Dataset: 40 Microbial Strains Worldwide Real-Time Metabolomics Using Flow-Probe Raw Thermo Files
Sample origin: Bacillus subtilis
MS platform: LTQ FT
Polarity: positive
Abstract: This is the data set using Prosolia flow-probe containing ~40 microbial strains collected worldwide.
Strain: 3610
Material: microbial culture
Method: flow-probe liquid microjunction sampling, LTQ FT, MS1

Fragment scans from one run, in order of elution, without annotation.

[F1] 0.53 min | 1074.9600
mz = 479.3043, height = 1034
mz = 723.5216, height = 7304
mz = 724.5823, height = 1925
mz = 830.5305, height = 9999
mz = 831.6025, height = 3938
mz = 961.6718, height = 2370
mz = 1002.7610, height = 1290
mz = 1046.7153, height = 1387
mz = 1056.7566, height = 2585
mz = 1057.8500, height = 1348

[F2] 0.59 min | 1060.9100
mz = 707.6161, height = 2455
mz = 708.6240, height = 4775
mz = 709.6135, height = 2265
mz = 723.5112, height = 5966
mz = 815.6465, height = 5864
mz = 816.5676, height = 9999
mz = 817.6359, height = 3401
mz = 830.5676, height = 2571
mz = 1041.7914, height = 6044
mz = 1042.7695, height = 4577

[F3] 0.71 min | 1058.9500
mz = 463.3891, height = 1406
mz = 707.5688, height = 9423
mz = 708.6915, height = 2715
mz = 814.5944, height = 9999
mz = 815.6904, height = 3706
mz = 945.7632, height = 2416
mz = 946.8141, height = 967
mz = 1030.8142, height = 1103
mz = 1040.6648, height = 7987
mz = 1041.8027, height = 4233

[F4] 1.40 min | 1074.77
mz = 479.3650, height = 570
mz = 723.5311, height = 6425
mz = 724.6290, height = 1177
mz = 830.5712, height = 9999
mz = 831.6800, height = 3786
mz = 961.7613, height = 1565
mz = 1002.8171, height = 768
mz = 1046.8661, height = 862
mz = 1056.7354, height = 4528
mz = 1057.8220, height = 2680

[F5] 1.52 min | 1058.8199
mz = 463.4008, height = 2719
mz = 707.6651, height = 8964
mz = 708.6703, height = 2154
mz = 814.5919, height = 9999
mz = 815.6679, height = 3610
mz = 945.7831, height = 2370
mz = 946.8199, height = 1345
mz = 1022.7909, height = 1395
mz = 1040.6637, height = 9613
mz = 1041.8168, height = 3474

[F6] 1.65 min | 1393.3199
mz = 1351.7518, height = 2802
mz = 1359.1747, height = 4450
mz = 1359.8671, height = 3296
mz = 1367.6715, height = 8549
mz = 1368.3104, height = 9330
mz = 1368.8140, height = 9999
mz = 1369.3738, height = 6948
mz = 1370.1382, height = 6308
mz = 1375.1531, height = 5517
mz = 1376.0142, height = 4023

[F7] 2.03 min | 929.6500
mz = 839.3585, height = 1321
mz = 840.0832, height = 983
mz = 900.5461, height = 1120
mz = 903.4271, height = 856
mz = 906.7740, height = 9999
mz = 907.5443, height = 4011
mz = 908.3165, height = 1698
mz = 912.6397, height = 7631
mz = 913.5912, height = 2771
mz = 916.9041, height = 1463

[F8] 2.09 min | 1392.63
mz = 1358.8378, height = 1865
mz = 1359.5743, height = 2812
mz = 1360.4474, height = 2524
mz = 1366.5320, height = 1262
mz = 1368.0439, height = 9999
mz = 1368.8303, height = 5082
mz = 1369.3807, height = 4624
mz = 1370.0111, height = 3144
mz = 1374.5317, height = 2180
mz = 1375.4785, height = 2308

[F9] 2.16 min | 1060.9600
mz = 707.7101, height = 1983
mz = 708.6646, height = 4008
mz = 709.6307, height = 1831
mz = 723.5187, height = 4467
mz = 815.6247, height = 5219
mz = 816.6088, height = 7597
mz = 817.6925, height = 1952
mz = 1041.7992, height = 9999
mz = 1042.7719, height = 8114
mz = 1043.8289, height = 2622

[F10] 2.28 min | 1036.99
mz = 441.4447, height = 473
mz = 596.4568, height = 492
mz = 685.4532, height = 9999
mz = 877.6201, height = 1030
mz = 905.6105, height = 1813
mz = 923.6256, height = 886
mz = 1018.7176, height = 5576

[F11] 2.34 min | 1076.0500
mz = 723.5990, height = 7431
mz = 724.6184, height = 2306
mz = 830.5959, height = 9999
mz = 831.5657, height = 4060
mz = 832.6130, height = 1252
mz = 961.7604, height = 1743
mz = 1002.8126, height = 1140
mz = 1046.8878, height = 1477
mz = 1056.7395, height = 5458
mz = 1057.8673, height = 2817

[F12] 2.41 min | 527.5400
mz = 347.1760, height = 7319
mz = 348.2242, height = 561
mz = 365.2130, height = 8212
mz = 366.2933, height = 998
mz = 407.2292, height = 774
mz = 408.2438, height = 632
mz = 467.2724, height = 9999
mz = 468.2377, height = 2868
mz = 509.3375, height = 4699
mz = 510.3204, height = 1832

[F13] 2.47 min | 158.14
mz = 73.9161, height = 1398
mz = 74.9592, height = 626
mz = 98.8694, height = 1132
mz = 111.9319, height = 3061
mz = 112.9528, height = 9999
mz = 114.9058, height = 601
mz = 129.9823, height = 911
mz = 132.0014, height = 2788
mz = 139.9478, height = 740
mz = 142.0424, height = 560

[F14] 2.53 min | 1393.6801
mz = 1359.0612, height = 3178
mz = 1359.9396, height = 3020
mz = 1360.7072, height = 2368
mz = 1367.6849, height = 7070
mz = 1368.3553, height = 9999
mz = 1368.8993, height = 6420
mz = 1369.6870, height = 7782
mz = 1374.6779, height = 4174
mz = 1375.3047, height = 4172
mz = 1376.8026, height = 2883

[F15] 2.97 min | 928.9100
mz = 839.4520, height = 2132
mz = 900.9204, height = 2071
mz = 906.7883, height = 9999
mz = 907.5801, height = 5043
mz = 908.5973, height = 1670
mz = 910.3602, height = 1848
mz = 911.5122, height = 1770
mz = 912.3168, height = 2678
mz = 912.9558, height = 4653
mz = 913.7573, height = 2013

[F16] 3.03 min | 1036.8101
mz = 441.3158, height = 763
mz = 554.4612, height = 946
mz = 596.4739, height = 815
mz = 667.5082, height = 1164
mz = 685.4492, height = 9999
mz = 695.4592, height = 1048
mz = 877.5718, height = 923
mz = 905.5596, height = 1886
mz = 923.6819, height = 1367
mz = 1018.6324, height = 5063

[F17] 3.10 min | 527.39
mz = 347.1428, height = 8608
mz = 348.2104, height = 856
mz = 365.1675, height = 8940
mz = 366.2379, height = 1255
mz = 407.2438, height = 541
mz = 466.3548, height = 837
mz = 467.2369, height = 9999
mz = 468.3348, height = 1949
mz = 509.2116, height = 4938
mz = 510.3167, height = 1312

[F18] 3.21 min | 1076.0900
mz = 479.2833, height = 973
mz = 723.5165, height = 7597
mz = 724.5206, height = 2561
mz = 830.5506, height = 9999
mz = 831.5690, height = 4599
mz = 832.5351, height = 1409
mz = 961.6631, height = 1362
mz = 1046.7712, height = 1141
mz = 1056.7286, height = 1617
mz = 1057.8413, height = 1012

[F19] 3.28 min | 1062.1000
mz = 709.5224, height = 2971
mz = 723.5178, height = 6391
mz = 724.4948, height = 2119
mz = 816.5803, height = 9999
mz = 817.5900, height = 3935
mz = 830.5560, height = 2215
mz = 947.6772, height = 1532
mz = 1032.7336, height = 1769
mz = 1042.7203, height = 3410
mz = 1043.7712, height = 1938

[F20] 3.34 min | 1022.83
mz = 441.4055, height = 1891
mz = 667.6016, height = 618
mz = 671.5251, height = 4414
mz = 685.5709, height = 9999
mz = 686.6308, height = 582
mz = 863.5137, height = 1711
mz = 891.5537, height = 2149
mz = 909.4733, height = 2348
mz = 1004.5757, height = 9325
mz = 1005.5722, height = 1795

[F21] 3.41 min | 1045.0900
mz = 463.4371, height = 2114
mz = 693.6441, height = 2868
mz = 707.6416, height = 8988
mz = 708.6475, height = 2445
mz = 800.5745, height = 9999
mz = 801.6409, height = 2629
mz = 814.7569, height = 3144
mz = 931.8383, height = 1493
mz = 1026.7583, height = 6977
mz = 1027.8555, height = 3347

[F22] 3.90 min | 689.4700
mz = 347.1798, height = 1289
mz = 365.2551, height = 1753
mz = 509.3165, height = 5253
mz = 527.2696, height = 9398
mz = 528.3130, height = 2041
mz = 629.2629, height = 9999
mz = 630.2606, height = 2968
mz = 670.3571, height = 1014
mz = 671.3180, height = 3535
mz = 672.4222, height = 1573

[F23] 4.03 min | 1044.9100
mz = 463.4467, height = 2317
mz = 693.5966, height = 2269
mz = 707.5916, height = 6161
mz = 708.6216, height = 1543
mz = 800.5910, height = 7958
mz = 801.6671, height = 2427
mz = 814.7285, height = 2549
mz = 931.7369, height = 1717
mz = 1026.7563, height = 9999
mz = 1027.8217, height = 4045

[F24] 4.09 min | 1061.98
mz = 709.4136, height = 3684
mz = 723.4786, height = 6899
mz = 724.6055, height = 1903
mz = 816.5861, height = 9999
mz = 817.6375, height = 4631
mz = 830.5586, height = 2544
mz = 947.7488, height = 2029
mz = 1032.7883, height = 1775
mz = 1042.7620, height = 8393
mz = 1043.7902, height = 4614

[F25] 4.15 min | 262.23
mz = 129.1348, height = 521
mz = 172.0428, height = 534
mz = 182.0344, height = 1632
mz = 226.2272, height = 1081
mz = 227.2282, height = 432
mz = 233.0976, height = 813
mz = 243.1061, height = 1814
mz = 244.0970, height = 9999
mz = 245.1105, height = 6288

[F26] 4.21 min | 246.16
mz = 147.9079, height = 1334
mz = 155.0002, height = 2834
mz = 186.0498, height = 1836
mz = 199.0925, height = 1302
mz = 202.1803, height = 978
mz = 217.0931, height = 1031
mz = 227.0874, height = 9999
mz = 228.1190, height = 7006
mz = 229.1449, height = 6284
mz = 237.9191, height = 1849

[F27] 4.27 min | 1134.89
mz = 783.5831, height = 2531
mz = 890.4062, height = 606
mz = 1116.6968, height = 9999
mz = 1117.6958, height = 3816

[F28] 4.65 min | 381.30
mz = 202.0909, height = 3820
mz = 321.2261, height = 797
mz = 336.9757, height = 1407
mz = 362.2485, height = 3647
mz = 363.1447, height = 9999
mz = 364.1992, height = 5751
mz = 371.7722, height = 1117

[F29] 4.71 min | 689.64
mz = 365.2534, height = 2145
mz = 509.3539, height = 4980
mz = 510.3453, height = 936
mz = 527.2744, height = 9999
mz = 528.3459, height = 1667
mz = 569.3021, height = 912
mz = 629.2957, height = 9911
mz = 630.3417, height = 2491
mz = 671.3082, height = 3796
mz = 672.4044, height = 1606

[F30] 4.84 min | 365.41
mz = 203.0914, height = 7040
mz = 275.1305, height = 925
mz = 304.0515, height = 895
mz = 305.2040, height = 8842
mz = 306.0976, height = 938
mz = 336.2317, height = 527
mz = 347.1807, height = 9999
mz = 348.2215, height = 2510
